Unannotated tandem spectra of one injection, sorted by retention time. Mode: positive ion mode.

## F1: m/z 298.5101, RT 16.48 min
100.084  45; 101.104  43; 117.053  39; 122.116  16;
161.209  68; 175.020  7; 187.081  7; 221.147  47;
222.241  42; 238.210  100; 239.021  21; 239.214  25;
251.054  69; 252.084  13; 252.803  54; 253.089  9;
261.142  3; 262.240  11; 263.115  54; 270.115  29;
280.241  66; 281.105  44

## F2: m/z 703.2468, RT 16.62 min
233.037  8; 281.258  8; 291.148  8; 307.239  7;
309.257  9; 311.320  9; 351.098  8; 397.292  7;
429.032  10; 433.112  8; 444.835  7; 447.331  8;
502.308  9; 503.241  54; 504.331  7; 516.835  7;
527.663  7; 569.262  12; 617.407  10; 619.259  10;
631.737  7; 635.636  12; 654.378  9; 656.396  7;
665.308  7; 672.351  7; 683.468  27; 684.433  26;
685.323  25; 685.548  11; 686.391  12; 687.388  10;
689.418  11; 690.081  7; 701.461  100

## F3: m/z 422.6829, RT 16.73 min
133.133  4; 134.124  25; 135.103  3; 148.140  12;
195.034  4; 239.106  11; 296.197  5; 322.174  6;
323.254  4; 336.238  100; 337.253  40; 338.237  10;
350.299  14; 351.153  6; 364.331  4; 404.451  3;
405.294  23; 406.235  5; 407.266  13

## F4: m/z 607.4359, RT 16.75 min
227.179  10; 253.147  5; 256.137  9; 259.220  5;
269.146  7; 283.216  7; 309.288  6; 323.249  34;
323.329  5; 341.211  6; 343.185  5; 353.258  6;
399.257  5; 434.143  6; 466.147  11; 495.238  100;
496.267  23; 515.491  5; 539.178  5; 551.287  98;
552.266  25; 552.936  8; 560.373  5; 561.480  5;
562.348  8; 573.484  6; 588.459  13; 589.216  14;
589.451  17; 590.156  7; 590.479  9; 591.294  23;
594.678  6; 595.242  9; 597.089  12; 605.404  13

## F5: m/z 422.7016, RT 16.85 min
134.100  6; 148.122  11; 239.122  6; 322.274  9;
323.277  3; 336.267  100; 337.273  25; 338.348  5;
350.236  9; 351.286  11; 377.308  5; 405.342  16;
406.250  4; 407.264  6

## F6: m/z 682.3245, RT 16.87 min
233.000  100; 262.027  25; 270.738  30; 291.130  43;
301.904  32; 348.993  32; 367.281  53; 381.349  25;
406.284  28; 407.133  72; 425.211  37; 444.495  40;
447.274  28; 465.118  30; 465.304  31; 498.233  26;
524.452  25; 541.327  36; 563.358  30; 577.382  31;
599.008  28; 627.278  32; 657.333  35; 665.116  27;
670.190  57; 670.648  60; 672.158  27

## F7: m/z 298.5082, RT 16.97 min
149.178  15; 161.021  5; 175.048  3; 178.115  9;
185.084  23; 198.209  18; 201.147  22; 219.115  13;
221.051  7; 229.178  20; 235.115  5; 237.241  19;
251.116  30; 253.032  34; 255.207  9; 263.272  13;
268.272  30; 278.147  10; 279.108  31; 281.060  100

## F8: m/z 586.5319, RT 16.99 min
283.253  4; 474.326  70; 475.311  28; 476.315  6;
530.347  100; 531.312  22

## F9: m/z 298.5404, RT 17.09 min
123.143  6; 124.897  77; 177.111  6; 212.086  27;
214.959  43; 237.084  21; 237.991  26; 239.995  88;
242.116  12; 252.801  41; 253.989  9; 279.228  100;
280.056  52; 281.171  89; 282.205  6

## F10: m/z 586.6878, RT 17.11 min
255.226  5; 269.197  3; 281.263  15; 283.276  16;
297.297  4; 315.100  6; 327.137  5; 371.227  15;
372.223  6; 373.251  4; 473.017  4; 474.327  88;
475.276  19; 476.272  8; 530.334  100; 531.301  27;
541.313  6; 542.274  3; 567.383  4; 568.391  11;
569.251  14; 570.312  4; 570.495  4

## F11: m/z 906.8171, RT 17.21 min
268.925  8; 284.973  4; 324.967  11; 355.049  53;
356.035  9; 358.894  4; 374.722  4; 429.013  100;
430.055  22; 502.962  3

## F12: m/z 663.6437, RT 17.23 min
269.299  3; 495.287  23; 496.295  17; 543.396  6;
551.272  86; 552.298  40; 553.324  6; 607.345  100;
608.297  33; 650.649  5

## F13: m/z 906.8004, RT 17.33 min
268.958  8; 284.997  3; 324.973  9; 355.058  58;
356.071  8; 358.964  5; 359.987  4; 375.048  5;
429.041  100; 430.031  15

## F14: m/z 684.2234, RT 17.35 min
268.986  4; 324.966  5; 326.070  4; 355.052  23;
356.058  5; 358.954  5; 360.172  4; 429.028  100;
430.033  29; 488.939  3; 666.642  14; 667.696  5

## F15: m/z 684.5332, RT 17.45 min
268.948  7; 324.955  6; 355.054  25; 355.992  5;
358.926  5; 428.395  3; 429.040  100; 430.047  35;
431.046  15; 666.607  7

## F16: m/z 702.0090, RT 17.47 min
233.144  100; 269.902  26; 291.085  65; 309.199  28;
316.217  41; 355.107  49; 367.246  49; 379.391  29;
389.349  43; 400.460  25; 429.087  52; 447.256  29;
451.366  32; 452.787  27; 483.114  28; 483.454  45;
503.165  32; 505.191  36; 540.329  30; 545.429  32;
551.273  27; 568.955  28; 594.118  31; 598.866  27;
608.723  30; 621.392  34; 667.241  28; 674.391  63;
689.297  29; 689.884  72

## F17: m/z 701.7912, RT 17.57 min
233.186  90; 290.803  39; 291.139  100; 295.256  37;
299.369  32; 309.318  31; 366.735  38; 367.129  31;
371.094  66; 407.336  57; 426.163  66; 435.987  36;
444.980  34; 446.995  36; 464.312  38; 520.809  43;
523.455  44; 524.293  39; 541.218  96; 598.258  36;
614.258  46; 617.368  33; 666.719  73; 679.353  56;
682.361  74; 683.123  37; 683.378  55

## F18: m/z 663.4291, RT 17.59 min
269.322  5; 336.206  3; 495.263  34; 496.250  14;
543.353  6; 549.217  3; 551.291  90; 552.248  29;
607.355  100; 608.354  32; 661.509  4

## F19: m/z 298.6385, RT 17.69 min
100.123  16; 140.021  14; 170.084  17; 197.178  13;
235.179  16; 236.178  15; 239.178  22; 241.205  48;
250.760  94; 252.807  100; 256.178  35; 256.929  15;
257.710  14; 260.147  15; 263.210  20; 268.337  20;
268.713  15; 269.272  25; 270.265  27; 274.335  39;
274.774  25; 278.272  17; 279.225  92; 280.276  12

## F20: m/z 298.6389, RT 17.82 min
121.116  21; 133.016  100; 139.950  35; 186.936  18;
199.053  30; 223.210  23; 242.181  47; 250.809  45;
252.793  37; 254.818  42; 255.244  16; 270.303  27;
275.852  35; 279.140  50; 281.072  80; 296.349  41

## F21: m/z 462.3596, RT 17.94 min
151.079  12; 152.085  5; 153.104  10; 167.071  7;
177.116  6; 181.091  100; 182.085  21; 191.100  4;
429.385  23; 430.407  9; 443.209  4; 444.291  4

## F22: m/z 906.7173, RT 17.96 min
268.984  5; 284.973  5; 324.932  11; 355.027  53;
356.016  8; 358.985  5; 429.031  100; 429.995  18

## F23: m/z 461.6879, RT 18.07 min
138.095  5; 151.068  12; 153.121  19; 177.088  8;
181.101  100; 182.049  14; 191.130  9; 401.407  7;
429.418  40; 430.421  10; 431.291  3; 439.863  3;
442.062  3; 443.204  10; 444.174  4

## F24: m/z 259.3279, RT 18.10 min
122.059  5; 139.897  4; 158.200  9; 173.972  100;
178.897  4; 214.772  5; 229.991  3; 230.266  14;
230.804  3; 231.291  4; 235.855  28; 236.730  4;
238.980  11; 240.027  22; 240.812  7; 240.993  7;
241.771  9; 242.014  3; 243.899  4; 244.928  3;
245.929  4; 247.053  6; 251.303  5

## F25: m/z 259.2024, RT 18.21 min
100.026  8; 107.959  7; 141.928  5; 173.997  100;
179.146  4; 198.116  4; 199.958  4; 213.053  5;
216.968  7; 230.272  10; 230.813  7; 231.242  4;
233.770  7; 234.834  5; 235.807  46; 236.823  15;
239.088  10; 240.015  17; 240.981  7; 241.868  18;
256.148  4

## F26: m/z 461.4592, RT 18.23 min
139.129  5; 151.093  9; 153.081  20; 154.085  6;
177.065  27; 181.067  100; 182.101  15; 191.097  11;
306.022  7; 361.838  8; 380.310  15; 388.787  5;
394.988  5; 408.772  5; 412.441  5; 413.655  7;
414.178  5; 415.226  21; 415.772  9; 418.008  6;
419.677  7; 420.068  6; 426.026  6; 429.321  15;
430.440  13; 434.738  5; 436.669  5; 439.383  5;
439.736  8; 440.503  6; 442.086  8; 442.661  6;
443.191  28; 444.200  8; 450.053  10; 459.507  6

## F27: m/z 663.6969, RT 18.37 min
336.137  7; 495.298  18; 496.304  14; 543.396  86;
544.419  24; 549.204  3; 551.279  71; 551.377  9;
552.312  25; 553.271  5; 563.024  3; 563.699  3;
589.429  3; 607.291  100; 607.684  4; 608.303  31;
616.996  3; 620.628  4; 644.572  3; 647.169  7;
647.447  5; 652.352  5

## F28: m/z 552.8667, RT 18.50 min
361.855  100; 362.896  17; 461.411  4; 471.680  13;
472.507  5; 473.199  4; 473.403  6; 473.940  6;
474.800  9; 490.223  6; 490.677  8; 491.295  11;
491.734  16; 492.031  11; 492.292  12; 492.894  7;
493.155  11; 493.394  9; 493.718  8; 494.106  12;
494.526  8; 495.384  9; 495.942  8; 496.539  6;
496.941  6; 497.809  7; 499.213  5; 500.252  5;
505.968  6; 511.169  5; 522.994  10; 523.376  14;
523.650  11; 524.027  11; 525.139  5; 535.324  6

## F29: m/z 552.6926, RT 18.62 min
359.917  8; 361.885  100; 362.869  12; 462.729  5;
473.385  6; 474.216  9; 474.671  7; 474.909  6;
475.326  5; 477.190  8; 490.409  8; 490.898  12;
491.122  7; 491.526  19; 491.834  5; 492.081  10;
492.341  6; 492.862  12; 493.794  8; 494.064  13;
494.404  9; 494.853  7; 495.871  8; 496.098  5;
497.868  6; 502.167  6; 521.338  9; 522.477  5;
522.732  5; 523.074  6; 523.484  18; 523.715  9;
524.128  14; 524.589  5; 529.456  6; 532.679  8

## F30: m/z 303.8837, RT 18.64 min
276.870  5; 278.769  12; 280.799  100; 281.770  17;
282.289  4; 282.795  4; 284.113  4; 284.765  3

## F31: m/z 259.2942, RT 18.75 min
143.053  10; 144.085  5; 155.021  5; 173.944  100;
174.928  5; 199.209  5; 200.803  7; 202.053  5;
204.116  12; 206.903  7; 213.070  11; 216.985  34;
230.839  13; 231.009  5; 234.756  18; 235.800  79;
239.272  13; 239.871  8; 240.119  27; 240.873  9;
241.089  6; 241.852  23; 242.963  8; 250.023  6;
257.194  9

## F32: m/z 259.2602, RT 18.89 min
115.022  8; 120.084  5; 173.960  100; 174.897  6;
181.084  9; 187.079  19; 200.054  5; 202.211  8;
212.084  5; 213.014  9; 214.209  6; 216.964  13;
223.981  10; 230.806  4; 231.959  6; 234.962  9;
235.806  55; 237.018  5; 237.837  8; 238.211  16;
238.960  12; 240.127  25; 241.854  20; 242.834  6;
255.741  13

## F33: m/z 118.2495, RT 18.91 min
107.919  100

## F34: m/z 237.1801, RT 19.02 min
108.037  4; 118.050  100; 149.995  8; 159.084  3;
177.046  11; 191.050  3; 195.047  20; 219.060  3

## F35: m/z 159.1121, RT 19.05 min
114.959  13; 139.928  9; 141.042  7; 141.930  100;
148.928  40; 149.868  10; 156.991  7

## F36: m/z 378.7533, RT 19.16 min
129.077  18; 145.134  30; 149.138  32; 157.102  82;
159.083  63; 161.059  18; 171.196  73; 172.134  14;
177.002  40; 185.063  26; 197.218  20; 199.151  20;
210.073  17; 211.083  15; 213.135  18; 231.172  17;
237.291  19; 251.015  27; 251.216  14; 252.260  19;
253.150  100; 253.265  14; 254.111  22; 255.092  17;
266.067  13; 267.146  16; 271.165  11; 283.928  12;
290.109  12; 295.210  55; 309.171  31; 323.236  22;
334.168  97; 357.694  15; 359.331  16; 369.772  11

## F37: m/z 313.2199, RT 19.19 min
109.103  64; 111.087  24; 122.942  76; 129.113  25;
133.115  18; 147.002  31; 163.191  25; 178.022  28;
199.090  43; 219.116  40; 225.271  21; 227.026  19;
229.178  27; 237.149  100; 238.084  45; 238.803  38;
239.001  64; 245.272  35; 253.183  39; 254.196  55;
255.209  23; 256.116  23; 257.239  90; 271.740  26;
277.340  20; 283.042  28; 284.959  48; 287.324  41;
289.803  22; 291.304  20; 295.153  21; 297.147  21;
298.053  53; 299.272  20

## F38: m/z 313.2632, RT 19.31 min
103.116  8; 106.084  9; 113.053  8; 121.124  36;
123.162  39; 124.960  8; 130.146  10; 135.091  18;
161.079  25; 199.209  10; 205.207  11; 214.053  8;
215.149  19; 218.813  14; 219.239  14; 229.272  13;
235.084  13; 237.215  39; 238.209  9; 245.119  19;
255.115  12; 256.178  9; 257.230  100; 276.772  8;
277.210  18; 294.061  25; 296.098  35; 297.266  21;
301.303  14; 308.870  19; 310.869  26

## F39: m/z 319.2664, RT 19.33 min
187.081  4; 204.928  3; 217.057  11; 231.007  44;
231.291  4; 232.000  4; 233.034  3; 249.009  15;
250.034  4; 257.110  5; 259.053  3; 265.065  6;
266.041  8; 267.004  7; 268.056  4; 283.110  98;
284.055  11; 284.286  3; 295.770  11; 298.303  4;
299.276  13; 300.224  13; 301.118  100; 302.179  11;
316.688  5

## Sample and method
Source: Fungi
Mass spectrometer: amaZon X
Study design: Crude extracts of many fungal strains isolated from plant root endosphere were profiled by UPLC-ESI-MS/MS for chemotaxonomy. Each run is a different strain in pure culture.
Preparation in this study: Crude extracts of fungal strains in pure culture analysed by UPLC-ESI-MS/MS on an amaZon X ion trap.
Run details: material: crude extract of pure fungal culture; setting: root endosphere isolate; method: UPLC-ESI-MS/MS, amaZon X
Project: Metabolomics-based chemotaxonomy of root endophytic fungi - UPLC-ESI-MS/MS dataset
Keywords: Endophytes, Fungi
